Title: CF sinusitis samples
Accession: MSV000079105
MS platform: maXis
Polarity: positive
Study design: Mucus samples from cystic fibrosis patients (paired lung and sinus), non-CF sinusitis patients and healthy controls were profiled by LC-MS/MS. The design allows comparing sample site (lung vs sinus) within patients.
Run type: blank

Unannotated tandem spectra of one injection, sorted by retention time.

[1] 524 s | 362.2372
140.953/23
156.154/13
158.955/26
175.930/20
206.897/21
212.042/11
230.057/23
232.051/21
303.203/31
309.126/24
333.127/31
347.199/23
360.242/29
362.236/100

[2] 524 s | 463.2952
140.953/40
191.064/39
193.072/46
194.936/40
224.895/41
232.142/38
237.108/49
257.180/40
262.915/36
267.153/36
298.928/36
324.785/28
329.248/49
350.272/25
351.171/87
353.255/23
363.187/28
374.227/40
393.227/67
401.255/35
417.176/66
417.319/27
427.145/54
442.223/32
460.253/38
461.329/44
461.385/27
463.293/100

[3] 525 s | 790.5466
107.960/52
174.947/45
184.070/100
185.074/49
215.124/50
226.943/50
263.154/37
268.951/50
310.912/42
352.275/50
380.940/49
391.260/42
447.895/38
459.220/51
513.287/50
516.923/37
517.919/42
521.808/45
548.769/38
568.828/61
570.196/46
603.311/42
605.548/80
606.620/52
619.768/57
638.683/40
658.765/37
708.386/37

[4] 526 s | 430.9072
118.972/21
142.954/23
158.887/10
158.961/100
159.015/19
189.168/21
197.069/25
200.927/16
216.973/16
226.948/35
246.903/21
269.994/18
311.282/34
312.290/14
319.186/10
322.851/16
338.854/15
371.295/21
380.210/7
386.182/25
387.263/16
392.260/13

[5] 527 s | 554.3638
129.983/25
200.958/17
239.051/19
276.924/19
293.912/23
319.179/15
348.871/25
352.884/19
378.919/24
391.201/20
410.920/16
417.099/18
420.839/28
443.266/19
484.210/15
487.113/26
488.880/23
490.757/28
507.223/21
509.987/19
515.327/20
518.336/27
551.635/42
552.304/22
552.337/15
552.426/25
552.538/24
554.363/100

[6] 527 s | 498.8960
152.149/21
158.961/100
192.976/20
223.923/14
226.949/21
227.955/20
240.904/20
246.914/17
262.135/29
279.900/11
300.885/20
301.134/14
316.861/19
344.874/13
359.246/4
368.180/23
369.178/18
433.358/14
496.261/14
497.272/27

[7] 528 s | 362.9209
90.974/20
128.948/24
155.010/23
158.960/100
162.048/15
226.941/19
226.965/18
232.057/19
240.043/23
240.083/17
241.996/18
248.086/18
249.178/19
256.941/23
273.178/20
278.902/14
291.110/12
293.131/23
296.822/19
300.894/17
301.853/14
344.154/21
349.167/21
359.118/24
361.164/17
361.206/10
361.252/24

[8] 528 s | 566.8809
123.037/31
158.960/100
159.957/31
163.068/27
209.081/54
226.950/77
234.845/28
235.092/36
256.259/40
275.089/40
278.855/25
282.309/35
283.273/36
301.041/25
305.178/37
322.873/51
362.850/53
400.247/26
450.210/40
460.803/38
498.796/47
532.339/44
533.212/17
534.352/36
537.370/22
564.362/41
565.302/33
565.352/63

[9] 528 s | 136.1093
91.051/9
105.050/10
106.062/15
107.069/18
108.080/9
118.064/6
120.077/53
121.087/100
122.085/12
122.865/7
123.066/10
134.093/33
136.107/36

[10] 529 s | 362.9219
148.979/45
158.961/100
191.020/23
193.006/17
214.049/42
230.057/42
232.072/22
241.049/26
287.124/37
300.886/41
350.135/46
361.354/31

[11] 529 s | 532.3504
158.965/11
200.952/32
226.944/18
228.740/5
262.915/48
265.857/6
313.188/23
327.214/7
328.912/17
330.875/15
330.915/28
374.300/13
376.869/13
376.973/24
381.278/11
394.878/14
394.906/24
418.820/20
454.774/6
498.316/18
501.230/11
516.109/11
529.391/20
529.546/12
530.353/5
530.394/12
530.481/13
532.348/100

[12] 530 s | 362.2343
107.964/20
158.957/23
159.910/9
180.907/21
230.054/14
232.072/17
240.059/13
242.049/21
249.163/22
249.185/23
256.157/27
300.192/17
300.879/24
323.213/19
338.898/6
360.360/12
362.239/100

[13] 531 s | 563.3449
133.087/18
150.870/20
158.962/19
179.071/14
197.076/43
198.085/17
239.098/16
253.140/18
257.100/13
296.325/13
341.214/15
341.302/15
391.205/16
392.201/18
406.855/15
413.291/16
425.399/16
449.273/13
451.203/15
503.339/24
506.233/17
520.994/17
543.398/19
560.384/17
560.807/21
561.408/13
561.471/15
563.344/100

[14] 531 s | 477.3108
133.045/13
153.052/91
154.053/14
171.065/11
195.057/15
201.045/15
207.062/18
219.130/13
220.925/11
223.065/26
224.054/17
225.073/13
253.057/11
253.922/11
257.190/12
262.905/14
283.182/14
302.870/14
347.180/11
358.149/13
365.186/67
366.185/16
417.296/13
419.293/24
421.271/11
475.318/28
475.391/14
477.313/100

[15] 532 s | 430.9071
158.961/73
159.917/12
169.049/29
211.130/4
226.944/100
227.949/23
264.933/29
272.005/29
272.123/24
281.100/22
293.179/11
294.929/13
302.202/25
311.282/18
315.011/14
324.871/20
325.234/17
329.237/14
350.801/19
372.185/14
373.300/19
385.283/15
386.867/27
388.340/20
391.224/24
404.242/20
415.041/27
429.320/19

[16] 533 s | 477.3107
94.963/9
107.964/13
133.048/18
134.997/33
149.043/18
153.052/24
171.061/15
175.145/15
194.055/11
195.171/12
201.054/8
207.065/12
223.060/39
274.143/12
291.107/19
291.144/12
305.160/15
305.992/12
306.051/5
306.152/11
341.195/10
362.122/9
365.186/100
365.881/6
366.201/6
475.311/26
475.408/10
477.315/75

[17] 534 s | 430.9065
90.974/23
108.037/20
125.135/17
134.992/19
158.960/100
226.943/27
244.022/16
261.121/17
311.289/18
326.901/12
329.252/17
428.314/16
429.278/13

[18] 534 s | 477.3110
95.087/28
123.035/28
128.948/42
135.001/74
149.040/27
153.050/100
167.101/23
171.060/36
172.126/35
205.078/31
207.066/36
208.070/24
219.118/32
223.064/35
227.085/35
253.061/31
260.931/47
271.969/20
289.151/38
306.190/26
344.796/22
355.199/22
365.185/51
366.190/33
420.271/19
457.332/29
475.261/34
475.316/43

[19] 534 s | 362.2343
153.086/24
158.962/18
217.041/21
226.948/16
228.906/18
230.063/25
232.057/42
240.047/15
253.102/21
268.289/18
319.193/17
343.216/14
362.237/100

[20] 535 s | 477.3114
107.044/8
125.055/22
126.056/10
135.008/10
135.041/18
136.001/10
149.016/10
153.051/83
154.059/8
158.957/9
171.063/38
172.062/9
173.083/8
190.078/11
202.059/8
217.117/8
223.063/8
260.173/9
265.124/11
273.063/9
290.143/8
305.163/14
306.161/9
365.189/21
417.293/17
418.288/17
475.319/26
477.312/100

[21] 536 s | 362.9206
90.977/98
158.964/95
159.965/100
230.056/90
307.138/57
320.154/85
342.236/48
346.209/72
361.172/97

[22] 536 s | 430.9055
158.961/100
160.968/32
226.945/44
232.054/34
240.920/33
271.175/5
300.885/30
311.289/46
312.283/22
373.261/33
375.225/44
428.718/16
429.312/52

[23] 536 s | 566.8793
90.968/16
138.052/19
149.057/22
158.964/35
159.002/34
181.047/16
195.005/17
197.089/21
199.106/17
211.092/22
226.945/100
227.951/22
239.085/23
249.141/25
278.204/18
280.153/25
292.909/18
294.178/17
314.891/22
371.226/19
390.847/23
411.255/16
430.847/23
444.855/18
458.849/30
564.375/19
565.307/18
565.362/23

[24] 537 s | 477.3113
125.055/16
134.999/18
135.043/18
148.046/10
149.035/9
150.040/9
153.052/100
154.054/15
166.931/8
171.062/55
171.980/8
172.061/11
190.128/8
207.063/8
207.095/9
208.932/9
223.087/8
225.056/10
253.061/11
295.035/10
305.167/26
306.161/8
365.188/75
366.194/15
371.180/11
417.299/36
475.322/13
477.311/73

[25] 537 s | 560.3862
128.950/29
171.052/40
184.979/32
197.089/32
207.106/33
217.108/38
236.120/64
240.904/29
240.969/34
255.142/29
262.899/33
271.107/30
273.132/35
279.078/32
288.922/45
305.167/32
312.867/64
330.242/34
352.847/30
358.948/33
386.210/30
388.245/35
448.268/52
499.347/39
500.363/100
501.349/32
557.292/30
560.387/68

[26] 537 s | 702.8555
158.962/12
181.086/18
226.948/100
236.924/13
243.938/16
249.159/20
251.158/12
294.943/11
314.891/10
322.869/14
332.942/10
354.194/11
360.307/10
362.927/32
369.216/15
378.327/10
389.121/10
429.844/16
430.900/13
451.821/10
452.989/17
465.206/11
477.293/13
482.822/11
483.181/13
497.130/11
550.257/15
586.883/12

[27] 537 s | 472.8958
134.048/48
135.001/49
135.038/36
154.053/59
200.944/45
207.063/100
223.059/32
223.084/37
239.051/32
254.881/31
274.954/34
292.899/32
341.295/39
360.212/33
407.020/53
415.236/49
442.173/40
471.310/35
471.338/34

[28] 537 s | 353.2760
95.087/100
98.097/43
183.027/38
219.060/29
239.014/36
243.155/42
268.306/12
337.193/36

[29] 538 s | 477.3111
124.101/26
125.054/20
133.041/21
135.000/41
153.053/100
154.082/22
171.068/25
190.078/17
207.069/20
223.066/17
226.947/14
243.062/22
269.108/19
281.166/21
305.160/21
323.148/21
336.886/21
338.861/15
339.026/14
365.189/71
366.187/34
399.184/23
417.287/18
418.284/34
461.252/19
475.322/51
475.383/20
477.312/48

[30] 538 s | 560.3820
134.997/18
137.058/19
154.050/14
158.962/15
179.096/20
200.941/16
216.920/14
226.950/17
236.119/27
252.120/19
254.136/18
272.166/21
290.883/14
308.913/19
332.876/15
359.152/14
385.213/17
386.243/19
390.308/14
500.367/25
501.367/45
540.613/15
557.127/14
558.397/18
558.448/18
558.495/14
558.556/16
560.382/100

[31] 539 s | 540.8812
95.009/44
119.042/35
123.031/55
129.985/54
135.003/82
140.958/48
158.964/52
172.968/46
188.985/35
190.117/40
197.970/45
200.945/100
209.073/37
236.127/60
254.135/65
265.095/46
270.985/42
299.214/39
322.855/44
323.227/45
348.970/46
357.144/53
362.232/41
366.894/41
390.839/44
440.221/49
475.213/37
538.367/36

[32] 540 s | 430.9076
90.975/28
151.037/32
158.961/100
159.063/31
163.939/17
190.853/21
226.943/51
300.885/30
302.874/27
311.299/21
337.204/31
339.220/17
356.186/28
428.289/17
429.307/18

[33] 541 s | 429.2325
90.972/22
133.050/19
139.006/32
149.041/29
158.962/100
159.965/25
183.065/24
184.941/13
209.067/31
222.989/25
226.946/60
231.103/26
391.273/30
412.244/12
427.296/23

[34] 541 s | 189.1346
118.062/22
118.077/26
134.094/100
134.147/4
135.094/21
148.106/18
149.117/78
150.128/22
160.091/22
173.080/20
174.123/21
175.142/4
189.133/16

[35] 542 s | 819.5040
158.961/24
184.071/22
226.947/23
246.987/23
270.969/16
294.922/16
311.134/23
327.978/15
329.237/16
362.910/20
413.270/20
427.199/15
429.231/100
429.317/23
430.237/45
430.906/19
431.229/48
431.301/17
431.330/18
432.229/41
438.840/19
477.050/17
491.802/25
544.168/15
598.822/15
616.759/16
669.263/18
815.445/19

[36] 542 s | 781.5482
391.275/97
392.278/16
393.282/5
413.260/100
414.263/28
415.266/4

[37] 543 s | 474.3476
121.008/51
135.003/99
145.044/8
158.962/68
200.946/86
202.952/56
207.062/100
208.070/68
223.065/96
229.080/49
239.128/62
248.080/42
249.147/64
301.137/68
339.151/48
342.877/49
356.945/59
360.205/60
360.885/64
362.217/51
363.229/53
365.187/73
391.271/85
413.257/78
417.359/53
419.717/38
474.344/99

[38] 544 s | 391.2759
121.024/21
132.076/16
149.020/100
185.979/20
201.003/22
217.880/12
255.068/15
279.150/14
280.153/14
283.122/17
323.138/17
331.168/19
335.186/18
349.264/7
389.240/24
389.266/30
391.281/17

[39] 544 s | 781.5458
153.123/6
184.076/4
226.949/5
279.151/5
338.942/4
345.207/4
371.855/4
372.892/4
388.184/4
390.233/5
391.274/84
391.387/5
392.274/25
408.269/4
409.247/4
413.258/100
414.263/34
415.258/8
431.281/6
439.211/6
442.889/4
445.241/4
449.349/5
579.419/4
601.855/5
696.817/4
723.536/4
778.539/4

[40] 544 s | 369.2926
99.042/100
127.035/88
128.880/6
141.085/24
164.934/17
167.062/23
281.176/14
312.325/20
369.295/16

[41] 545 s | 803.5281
134.999/28
184.072/100
225.041/22
226.948/29
243.947/28
294.944/33
346.880/25
353.258/26
365.877/23
378.923/22
380.932/31
391.279/25
395.903/24
409.155/30
411.170/24
413.265/98
414.214/30
414.262/49
415.266/29
418.881/23
421.925/23
430.909/22
437.203/23
516.900/24
520.436/31
577.782/25
591.825/24
647.768/22

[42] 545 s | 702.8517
175.034/15
184.065/15
200.952/14
226.954/52
251.231/15
268.935/16
270.962/14
294.933/15
331.219/20
334.225/18
335.153/16
335.208/17
362.918/67
391.273/100
392.279/26
405.371/17
430.904/20
440.885/13
487.131/13
498.894/16
505.123/13
552.795/18
570.823/14
572.794/14
601.821/19
618.738/16
646.887/16
669.160/16

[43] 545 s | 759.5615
135.025/6
165.044/4
184.071/5
200.945/9
221.100/4
226.949/5
239.957/4
279.151/5
336.320/4
338.107/5
384.268/4
391.181/4
391.275/100
391.705/4
392.278/30
393.280/15
394.854/5
398.854/6
487.390/4
518.821/4
540.891/4
556.263/6
558.810/4
593.734/4
619.597/4
662.540/5
689.550/5
757.467/5

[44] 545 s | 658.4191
158.960/10
193.917/14
249.917/14
259.169/14
274.136/14
275.139/13
287.195/10
288.989/14
292.151/36
292.950/13
293.201/17
295.107/11
310.156/12
319.225/12
322.172/11
384.889/10
385.182/15
425.202/13
453.167/12
486.282/12
487.287/10
507.272/11
544.145/11
546.284/29
599.400/13
615.169/11
656.428/17
658.419/100

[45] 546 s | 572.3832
119.044/13
202.117/11
220.130/12
230.111/12
231.097/10
235.092/11
235.128/20
237.134/14
248.089/10
248.125/33
266.136/20
288.106/14
301.203/12
383.270/13
383.875/12
392.289/12
400.244/20
406.839/12
419.207/11
439.507/12
460.255/42
461.256/16
463.242/12
474.350/12
512.358/17
513.378/20
543.992/12
572.388/100

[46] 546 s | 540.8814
135.002/48
200.951/100
205.141/8
207.095/27
207.126/12
226.947/17
233.025/7
265.957/12
268.939/24
270.969/24
277.965/16
300.875/29
308.881/15
361.324/17
374.219/14
386.464/32
395.487/16
397.203/21
475.322/12
492.562/18
507.276/29
525.433/17

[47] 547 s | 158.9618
104.047/48
117.054/34
120.077/48
130.069/60
130.117/9
138.947/38
144.070/21
145.071/100
146.081/91

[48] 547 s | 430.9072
90.979/19
92.000/7
150.121/19
153.029/26
158.961/100
160.958/20
226.946/65
227.115/7
227.940/16
229.843/18
255.234/23
285.209/29
311.288/34
312.688/7
391.272/21
429.312/19

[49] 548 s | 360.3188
144.926/53
158.959/66
162.941/48
215.168/46
226.942/100
242.929/41
268.299/46
271.175/33
293.973/32
295.083/40
300.168/26
303.137/54
345.199/55
360.316/61

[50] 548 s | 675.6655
114.089/8
123.115/4
135.116/4
149.132/5
156.134/3
163.147/4
170.148/4
200.948/4
212.199/5
226.211/3
268.257/4
303.299/14
304.300/3
321.310/31
322.315/5
336.922/4
338.337/100
339.339/23
340.346/5

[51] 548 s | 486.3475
116.049/9
134.998/10
158.955/7
223.914/7
226.950/8
236.927/9
244.092/7
252.921/7
262.099/21
263.103/6
281.884/6
290.150/8
323.220/8
374.226/100
375.231/15
376.235/8
398.278/4
404.795/8
443.379/6
480.364/4
480.686/3
486.345/96
